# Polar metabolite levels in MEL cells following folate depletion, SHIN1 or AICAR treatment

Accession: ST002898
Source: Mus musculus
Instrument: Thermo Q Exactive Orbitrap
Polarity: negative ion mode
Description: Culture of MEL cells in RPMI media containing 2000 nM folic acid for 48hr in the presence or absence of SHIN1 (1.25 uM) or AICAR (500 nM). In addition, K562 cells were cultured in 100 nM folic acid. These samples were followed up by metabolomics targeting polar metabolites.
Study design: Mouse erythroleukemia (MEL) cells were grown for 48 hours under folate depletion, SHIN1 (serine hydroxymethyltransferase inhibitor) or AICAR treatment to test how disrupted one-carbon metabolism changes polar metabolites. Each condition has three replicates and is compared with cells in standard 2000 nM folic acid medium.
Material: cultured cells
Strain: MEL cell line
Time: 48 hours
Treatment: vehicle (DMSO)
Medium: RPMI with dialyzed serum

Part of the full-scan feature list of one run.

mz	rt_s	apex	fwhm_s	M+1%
660.719	1089	7.2e5	10	-
391.842	1089	6.4e5	10	21
766.686	1089	5.6e5	10	17
288.895	1089	4.4e5	14	-
485.797	1089	3.5e5	9	42
516.798	1089	3.4e5	10	-
652.732	1089	3.2e5	9	42
888.624	1089	3.1e5	7	-
358.857	1089	2.5e5	7	-
619.746	1089	2.3e5	7	-
672.728	1089	2.0e5	7	-
599.749	1089	1.8e5	7	-
627.734	1089	1.8e5	9	-
994.589	1089	1.6e5	6	-
713.702	1089	1.6e5	6	-
620.746	1089	1.5e5	7	-
433.317	1089	1.4e5	10	-
890.624	1089	1.0e5	7	-
822.652	1089	9.9e4	6	-
784.659	1089	8.8e4	7	-
222.923	1091	7.7e5	17	-
594.746	1091	6.9e5	10	-
782.659	1091	4.0e5	9	-
493.784	1091	2.7e5	9	-
399.830	1091	2.7e5	9	41
904.598	1091	2.1e5	7	-
380.833	1091	2.0e5	7	-
607.736	1091	1.9e5	7	-
716.687	1091	1.8e5	7	-
662.718	1091	1.5e5	9	-
668.706	1091	1.4e5	7	-
680.717	1091	1.2e5	6	-
388.852	1091	7.7e4	13	-
702.712	1091	7.6e4	7	-
388.867	1091	7.0e4	11	-
440.802	1092	7.0e5	9	39
676.695	1092	4.9e5	9	-
490.780	1092	4.6e5	11	-
379.833	1092	4.5e5	9	-
532.771	1092	3.7e5	11	-
180.932	1092	3.0e5	19	-
300.872	1092	3.0e5	13	-
501.771	1092	2.9e5	7	42
344.862	1092	2.4e5	13	-
596.745	1092	2.0e5	10	-
615.724	1092	1.6e5	6	-
678.693	1092	1.5e5	9	-
410.834	1092	1.5e5	13	-
612.720	1092	1.4e5	10	-
407.816	1092	1.2e5	10	-
718.685	1092	1.1e5	7	-
112.962	1092	1.0e5	19	-
534.769	1092	8.4e4	10	-
636.720	1092	8.0e4	7	-
638.737	1092	7.9e4	6	-
689.705	1092	7.7e4	6	-
906.597	1092	7.4e4	6	-
688.704	1092	7.1e4	7	-
570.728	1094	8.2e5	10	6
610.722	1094	4.2e5	10	-
548.745	1094	3.5e5	11	-
692.669	1094	3.2e5	9	-
626.696	1094	2.9e5	9	-
798.633	1094	2.4e5	9	20
920.571	1094	1.8e5	9	-
387.820	1094	1.7e5	10	-
395.807	1094	1.4e5	6	36
509.758	1094	1.4e5	9	-
732.660	1094	1.3e5	9	-
654.711	1094	1.2e5	7	-
517.745	1094	1.1e5	11	-
306.867	1094	1.1e5	16	-
623.711	1094	1.0e5	7	65
922.569	1094	8.1e4	6	-
244.931	1094	7.8e4	22	-
760.678	1094	7.5e4	7	-
504.755	1095	9.6e5	10	-
304.869	1095	5.4e5	17	-
506.753	1095	3.1e5	10	-
814.607	1095	2.6e5	7	-
426.808	1095	2.0e5	13	-
158.950	1095	1.6e5	19	-
457.775	1095	1.5e5	6	-
631.698	1095	1.3e5	6	-
694.667	1095	1.3e5	7	-
628.694	1095	1.3e5	9	-
936.544	1095	1.2e5	10	-
550.743	1095	1.1e5	11	-
952.519	1095	1.0e5	6	-
220.896	1095	9.5e4	16	-
316.846	1095	8.5e4	13	-
832.580	1095	7.8e4	7	-
468.760	1095	7.7e4	10	-
525.732	1095	7.6e4	9	-
734.659	1095	7.3e4	7	-
816.605	1095	7.1e4	10	-
647.672	1095	6.8e4	7	-
586.702	1096	6.6e5	11	9
520.729	1096	6.0e5	13	-
564.720	1096	3.7e5	12	-
456.776	1096	2.9e5	9	-
161.957	1096	2.1e5	22	-
708.642	1096	2.0e5	10	-
360.836	1096	1.8e5	13	-
830.580	1096	1.7e5	9	-
282.887	1096	1.5e5	16	-
116.955	1096	1.5e5	9	-
642.670	1096	1.4e5	12	-
670.685	1096	1.3e5	9	-
566.719	1096	1.2e5	13	-
216.931	1096	9.7e4	22	-
238.889	1096	9.3e4	17	-
346.821	1096	8.3e4	13	-
472.750	1096	7.8e4	9	-
700.654	1096	7.7e4	6	-
639.685	1096	7.6e4	7	-
748.635	1096	7.4e4	6	-
764.609	1096	7.1e4	10	-
194.908	1098	6.3e5	17	-
522.727	1098	2.4e5	10	-
238.897	1098	2.2e5	16	-
404.826	1098	1.9e5	14	-
118.963	1098	1.9e5	26	-
724.616	1098	1.6e5	10	-
686.661	1098	1.4e5	10	-
444.779	1098	1.2e5	14	-
846.556	1098	1.1e5	10	-
282.902	1098	9.4e4	14	-
298.876	1098	8.5e4	19	-
150.947	1098	7.4e4	25	-
533.718	1098	6.9e4	7	-
602.675	1099	4.7e5	12	-
74.968	1099	4.2e5	26	-
536.703	1099	3.1e5	14	-
442.782	1099	3.1e5	14	-
580.694	1099	2.9e5	12	-
322.841	1099	2.4e5	17	-
604.674	1099	1.6e5	12	-
202.940	1099	1.5e5	20	-
538.701	1099	1.4e5	13	-
582.692	1099	1.4e5	13	-
702.633	1099	1.1e5	12	-
422.798	1099	1.1e5	17	-
224.883	1099	9.9e4	19	-
196.906	1099	9.5e4	16	-
862.530	1099	9.0e4	13	-
520.755	1099	8.7e4	15	-
726.614	1099	8.7e4	10	-
644.668	1099	8.4e4	12	-
262.903	1099	7.2e4	25	-
402.788	1099	7.0e4	12	-
660.641	1099	6.8e4	9	-
496.711	1101	6.6e5	16	6
458.755	1101	3.9e5	14	-
420.800	1101	3.8e5	16	-
618.651	1101	3.1e5	13	-
99.009	1101	2.0e5	88	-
460.753	1101	1.4e5	16	-
740.589	1101	1.3e5	12	-
552.677	1101	1.2e5	17	-
376.810	1101	1.1e5	14	-
362.795	1101	1.1e5	14	-
280.849	1101	9.9e4	17	-
658.643	1101	8.6e4	12	-
558.712	1101	8.6e4	12	-
704.633	1101	7.5e4	10	-
418.762	1101	6.9e4	15	-
97.984	1102	1.9e5	23	-
141.973	1102	1.6e5	25	-
314.850	1102	7.7e4	19	-
620.649	1104	1.3e5	13	-
554.676	1104	7.8e4	15	-
294.825	1105	7.5e5	17	-
596.668	1105	1.9e5	17	21
514.683	1105	1.6e5	15	-
116.963	1105	1.4e5	25	-
476.727	1105	1.1e5	15	-
296.823	1105	8.6e4	17	-
636.623	1105	8.6e4	15	-
756.565	1105	7.3e4	13	-
392.785	1105	7.1e4	16	-
718.608	1105	7.0e4	16	-
216.915	1107	8.8e5	20	-
436.773	1107	5.1e5	16	-
172.926	1107	4.4e5	20	-
430.739	1107	4.3e5	16	-
260.905	1107	3.4e5	22	5
298.861	1107	3.3e5	17	-
117.963	1107	2.8e5	23	-
512.685	1107	2.7e5	16	-
254.871	1107	2.7e5	19	-
474.729	1107	2.5e5	16	-
438.771	1107	2.0e5	15	-
240.857	1107	1.8e5	19	-
432.737	1107	1.7e5	15	-
172.917	1107	1.6e5	31	-
177.931	1107	1.5e5	20	-
634.625	1107	1.5e5	16	-
116.955	1107	1.4e5	19	-
218.914	1107	1.2e5	22	-
156.939	1107	1.2e5	26	-
398.817	1107	1.0e5	16	-
612.643	1107	9.5e4	10	-
536.728	1107	9.2e4	16	-
174.924	1107	8.9e4	19	-
232.905	1107	8.2e4	21	-
254.862	1107	8.2e4	24	-
188.939	1110	4.9e5	6	-
228.931	1110	3.3e5	9	-
310.877	1110	2.7e5	9	-
206.950	1110	2.3e5	6	-
117.955	1112	8.0e4	32	-
156.908	1112	7.8e4	94	-
173.009	1120	2.9e5	70	-
96.977	1121	9.8e4	9	-
94.993	1126	5.3e5	49	-
90.971	1129	1.6e5	34	-
448.789	1129	8.2e4	17	-
366.844	1130	1.2e5	20	-
432.815	1130	8.7e4	21	-
96.977	1132	8.5e4	6	-
244.905	1136	2.3e5	39	-
310.877	1136	1.2e5	40	-
96.977	1136	8.4e4	10	-
90.971	1139	1.8e5	10	-
350.870	1144	9.8e4	36	-
90.971	1147	1.8e5	12	-
116.928	1147	9.1e4	21	-
128.035	1154	1.5e5	15	-
146.966	1159	2.9e5	43	-
89.024	1159	2.2e5	15	-
96.977	1159	8.5e4	18	-
94.993	1160	5.7e5	19	-
90.971	1160	1.9e5	9	-
75.009	1160	1.8e5	7	-
95.980	1162	1.4e5	47	-
90.971	1168	1.8e5	24	-
96.977	1171	9.4e4	10	-
89.024	1172	2.2e5	13	-
120.972	1174	1.9e5	22	-
94.993	1175	6.1e5	16	-
146.966	1180	2.1e5	26	-
105.019	1181	3.5e5	43	-
89.024	1181	2.2e5	16	-
75.009	1181	1.9e5	12	-
96.977	1181	9.2e4	15	-
99.009	1192	2.4e5	18	-
101.024	1192	1.8e5	8	-
96.970	1193	1.9e5	8	-
87.009	1193	1.6e5	51	-
255.233	1195	1.6e5	11	18
80.965	1195	9.2e4	14	-
105.019	1196	6.9e5	11	-
75.009	1196	4.9e5	11	3
89.024	1196	4.6e5	9	3
83.025	1196	3.2e5	8	-
128.035	1196	2.6e5	74	-
109.040	1196	2.4e5	9	-
125.035	1196	2.3e5	9	5
106.041	1196	2.1e5	8	-
98.025	1196	1.8e5	9	-
88.004	1196	1.5e5	11	-
113.035	1196	1.2e5	11	-
111.020	1196	1.2e5	9	-
110.025	1196	1.1e5	11	-
74.025	1196	1.0e5	12	-
122.036	1196	9.1e4	9	-
86.025	1196	9.0e4	9	-
95.025	1196	8.8e4	9	-
98.967	1196	8.7e4	11	-
111.056	1196	8.5e4	9	-
281.248	1196	7.8e4	8	-
136.051	1196	7.6e4	6	-
99.020	1196	7.5e4	9	-
121.040	1196	7.5e4	9	-
114.019	1198	9.7e4	11	-
186.004	1198	7.4e4	6	-
120.972	1201	2.0e5	21	-
96.977	1201	9.0e4	18	-
105.019	1208	3.6e5	8	-
89.024	1210	2.4e5	14	-
75.009	1210	2.1e5	11	-
105.019	1214	3.7e5	12	-
96.977	1219	8.9e4	15	-
140.978	1222	7.9e4	27	-
105.019	1223	3.5e5	8	-
120.972	1223	2.1e5	17	-
89.024	1223	2.0e5	8	-
75.009	1223	1.8e5	8	-
99.009	1223	1.7e5	17	-
105.019	1228	3.5e5	27	-
94.993	1229	6.9e5	30	-
95.980	1229	1.4e5	14	-
90.971	1237	1.8e5	20	-
120.972	1239	2.4e5	9	-
96.977	1239	9.6e4	21	-
94.993	1252	7.6e5	23	-
75.009	1252	1.9e5	32	-
